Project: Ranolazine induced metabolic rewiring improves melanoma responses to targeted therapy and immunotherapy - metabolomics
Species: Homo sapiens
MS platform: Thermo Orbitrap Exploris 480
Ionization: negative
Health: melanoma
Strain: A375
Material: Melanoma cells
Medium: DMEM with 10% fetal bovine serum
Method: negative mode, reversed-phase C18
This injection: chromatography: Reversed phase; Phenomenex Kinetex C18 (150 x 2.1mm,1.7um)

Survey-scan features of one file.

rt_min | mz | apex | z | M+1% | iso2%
1.84 | 392.156 | 1.5e5 | - | - | -
1.84 | 365.137 | 1.4e5 | - | - | -
1.84 | 307.095 | 1.1e5 | - | - | -
1.84 | 389.145 | 9.3e4 | - | - | -
1.84 | 513.665 | 7.9e4 | - | - | -
1.85 | 329.161 | 6.9e5 | 1 | 18 | -
1.85 | 121.030 | 5.5e5 | - | - | -
1.85 | 223.101 | 1.0e5 | - | - | -
1.85 | 319.140 | 3.3e5 | 1 | 20 | -
1.85 | 362.970 | 2.9e5 | - | - | -
1.85 | 318.980 | 2.4e5 | - | - | -
1.85 | 262.976 | 2.4e5 | - | - | -
1.85 | 305.124 | 2.1e5 | - | - | -
1.85 | 525.665 | 2.0e5 | 2 | 46 | -
1.85 | 367.032 | 1.9e5 | - | - | -
1.85 | 377.182 | 1.8e5 | - | - | -
1.85 | 303.109 | 1.7e5 | - | - | -
1.85 | 225.113 | 1.7e5 | - | - | -
1.85 | 363.061 | 1.6e5 | - | - | -
1.85 | 249.153 | 1.5e5 | - | - | -
1.85 | 381.048 | 9.9e4 | - | - | -
1.85 | 177.095 | 9.6e4 | - | - | -
1.85 | 209.082 | 8.9e4 | - | - | -
1.85 | 222.067 | 7.7e4 | - | - | -
1.85 | 288.084 | 7.5e4 | - | - | -
1.85 | 445.138 | 7.3e4 | - | - | -
1.85 | 156.991 | 7.1e4 | - | - | -
1.85 | 139.076 | 6.4e4 | - | - | -
1.85 | 327.109 | 5.9e4 | - | - | -
1.85 | 186.085 | 5.5e4 | - | - | -
1.85 | 82.041 | 5.0e4 | - | - | -
1.86 | 257.103 | 6.2e5 | 1 | 12 | -
1.86 | 241.108 | 4.7e5 | 1 | 15 | -
1.86 | 387.203 | 3.6e5 | 1 | 20 | -
1.86 | 73.030 | 2.0e5 | - | - | -
1.86 | 291.145 | 1.4e5 | - | - | -
1.86 | 512.656 | 1.1e5 | - | - | -
1.86 | 242.074 | 9.2e4 | - | - | -
1.86 | 377.076 | 8.8e4 | - | - | -
1.86 | 450.198 | 6.8e4 | - | - | -
1.86 | 143.035 | 6.4e4 | - | - | -
1.86 | 305.161 | 2.8e5 | 1 | 23 | -
1.86 | 155.071 | 2.1e5 | - | - | -
1.86 | 377.022 | 1.9e5 | - | - | -
1.86 | 248.960 | 1.7e5 | - | - | -
1.86 | 211.098 | 1.5e5 | - | - | -
1.86 | 275.114 | 1.4e5 | - | - | -
1.86 | 281.139 | 1.2e5 | - | - | -
1.86 | 71.014 | 1.2e5 | - | - | -
1.86 | 194.989 | 1.2e5 | - | - | -
1.86 | 325.148 | 9.9e4 | - | - | -
1.86 | 84.028 | 9.5e4 | - | - | -
1.86 | 167.071 | 7.6e4 | - | - | -
1.86 | 354.925 | 7.1e4 | - | - | -
1.86 | 389.068 | 6.6e4 | - | - | -
1.86 | 375.130 | 6.2e4 | - | - | -
1.86 | 334.115 | 5.9e4 | - | - | -
1.86 | 304.148 | 5.7e4 | - | - | -
1.86 | 503.007 | 5.5e4 | - | - | -
1.86 | 457.056 | 5.3e4 | - | - | -
1.87 | 315.181 | 3.7e5 | 1 | 22 | -
1.87 | 447.134 | 2.3e5 | - | - | -
1.87 | 307.065 | 2.0e5 | - | - | -
1.87 | 319.176 | 1.4e5 | - | - | -
1.87 | 389.218 | 1.1e5 | - | - | -
1.87 | 293.015 | 1.0e5 | - | - | -
1.87 | 398.951 | 1.0e5 | - | - | -
1.87 | 311.114 | 8.9e4 | - | - | -
1.87 | 168.003 | 8.3e4 | - | - | -
1.87 | 291.007 | 7.6e4 | - | - | -
1.87 | 276.058 | 7.2e4 | - | - | -
1.87 | 436.928 | 5.0e4 | - | - | -
1.87 | 300.098 | 6.8e5 | 1 | 21 | -
1.87 | 317.161 | 5.8e5 | 1 | 17 | -
1.87 | 333.156 | 3.9e5 | 1 | 17 | -
1.87 | 431.229 | 3.9e5 | 1 | 29 | -
1.87 | 259.155 | 3.6e5 | 1 | 18 | -
1.87 | 267.073 | 3.1e5 | - | - | -
1.87 | 343.140 | 2.6e5 | - | - | -
1.87 | 195.103 | 1.8e5 | - | - | -
1.87 | 146.025 | 1.5e5 | - | - | -
1.87 | 180.973 | 1.5e5 | - | - | -
1.87 | 391.197 | 1.3e5 | - | - | -
1.87 | 276.992 | 1.1e5 | - | - | -
1.87 | 281.088 | 1.1e5 | - | - | -
1.87 | 288.953 | 9.8e4 | - | - | -
1.87 | 169.051 | 8.5e4 | - | - | -
1.87 | 443.040 | 8.4e4 | - | - | -
1.87 | 111.045 | 8.4e4 | - | - | -
1.87 | 117.056 | 8.2e4 | - | - | -
1.87 | 407.192 | 6.6e4 | - | - | -
1.87 | 153.056 | 6.4e4 | - | - | -
1.87 | 466.938 | 6.0e4 | - | - | -
1.87 | 368.940 | 5.5e4 | - | - | -
1.87 | 293.124 | 5.2e4 | - | - | -
1.88 | 345.050 | 3.8e5 | - | - | -
1.88 | 321.081 | 2.2e5 | - | - | -
1.88 | 330.964 | 1.7e5 | - | - | -
1.88 | 227.202 | 1.3e5 | - | - | -
1.88 | 403.161 | 9.0e4 | - | - | -
